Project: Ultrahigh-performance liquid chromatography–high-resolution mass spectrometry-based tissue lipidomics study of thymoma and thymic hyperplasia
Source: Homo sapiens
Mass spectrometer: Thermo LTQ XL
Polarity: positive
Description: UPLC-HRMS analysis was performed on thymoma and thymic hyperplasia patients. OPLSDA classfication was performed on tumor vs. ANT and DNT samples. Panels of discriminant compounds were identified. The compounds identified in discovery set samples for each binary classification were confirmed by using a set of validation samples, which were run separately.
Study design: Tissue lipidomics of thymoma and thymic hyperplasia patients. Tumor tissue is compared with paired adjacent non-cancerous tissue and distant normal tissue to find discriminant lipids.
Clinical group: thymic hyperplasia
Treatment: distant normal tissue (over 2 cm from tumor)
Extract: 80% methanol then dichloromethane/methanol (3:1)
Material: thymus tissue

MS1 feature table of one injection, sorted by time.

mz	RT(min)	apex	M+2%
603.508	10.26	3.5e3	-
771.570	10.26	3.3e3	-
790.582	10.26	2.3e3	-
603.491	10.28	3.9e3	-
744.606	10.28	3.0e3	-
883.505	10.28	2.4e3	-
835.613	10.30	5.0e3	-
198.650	10.30	4.2e3	-
745.588	10.30	4.2e3	-
429.278	10.30	2.7e3	-
747.625	10.30	2.5e3	-
196.762	10.32	6.3e3	-
605.516	10.32	2.2e3	-
877.546	10.34	3.5e3	-
603.502	10.35	4.5e3	-
628.548	10.35	3.8e3	-
198.652	10.35	3.6e3	-
812.538	10.37	4.2e3	-
774.598	10.41	4.2e4	7
832.236	10.41	2.9e3	-
113.107	10.43	6.7e4	-
196.763	10.43	5.5e3	-
273.493	10.43	3.9e3	-
132.101	10.45	6.6e4	-
550.625	10.45	6.3e3	-
794.588	10.45	2.3e3	-
816.571	10.49	3.0e3	-
771.634	10.49	2.9e3	-
802.628	10.51	6.1e3	-
146.172	10.51	3.2e3	-
566.548	10.52	2.2e3	-
149.128	10.54	2.4e3	-
586.538	10.56	6.3e3	-
907.256	10.56	2.2e3	-
115.122	10.58	5.8e4	-
191.086	10.58	2.3e3	-
747.607	10.60	4.7e4	-
662.569	10.60	2.1e4	9
156.149	10.60	3.9e3	-
754.570	10.60	3.0e3	-
634.538	10.62	1.1e4	-
748.609	10.66	8.1e3	-
758.566	10.66	2.2e3	-
210.196	10.68	2.5e3	-
398.985	10.68	2.4e3	-
734.566	10.70	1.3e4	-
143.081	10.70	3.2e3	-
794.586	10.70	2.7e3	-
810.597	10.70	2.6e3	-
784.582	10.71	2.2e4	-
796.618	10.71	1.2e4	-
612.554	10.73	4.0e4	-
660.554	10.73	3.7e4	4
244.190	10.75	2.5e3	-
584.522	10.77	1.2e4	-
111.091	10.79	4.7e4	-
265.007	10.79	8.0e3	-
794.566	10.79	7.2e3	-
770.601	10.79	5.2e3	-
480.306	10.79	4.2e3	-
273.493	10.79	3.8e3	-
502.290	10.79	3.3e3	-
117.146	10.79	2.2e3	-
714.600	10.81	1.8e4	13
524.537	10.81	6.0e3	-
964.778	10.81	3.1e3	-
686.568	10.83	1.1e4	-
240.180	10.83	7.3e3	-
592.564	10.83	3.4e3	-
139.122	10.85	2.5e4	-
102.124	10.89	2.3e3	-
284.206	10.92	2.6e3	-
130.158	10.94	2.4e4	-
990.792	10.94	4.7e3	-
833.237	10.94	2.6e3	-
770.567	10.96	5.3e4	8
116.143	10.96	4.2e4	-
112.094	10.96	2.3e3	-
800.613	10.98	1.2e4	12
103.122	10.98	1.2e4	-
752.556	11.00	2.0e4	8
198.646	11.02	2.7e3	-
115.122	11.04	5.4e4	-
702.540	11.04	1.2e4	-
198.651	11.04	3.6e3	-
595.611	11.06	7.8e3	-
294.981	11.06	6.9e3	-
550.553	11.08	1.7e4	-
115.122	11.10	5.3e4	-
838.628	11.10	1.4e4	16
622.610	11.10	1.2e4	-
196.154	11.10	7.1e3	-
167.154	11.10	3.2e3	-
732.550	11.13	5.1e3	-
610.558	11.25	3.5e3	-
797.453	11.25	2.3e3	-
112.094	11.25	2.2e3	-
115.122	11.27	5.1e4	-
1080.736	11.27	5.5e3	24
198.650	11.27	4.2e3	-
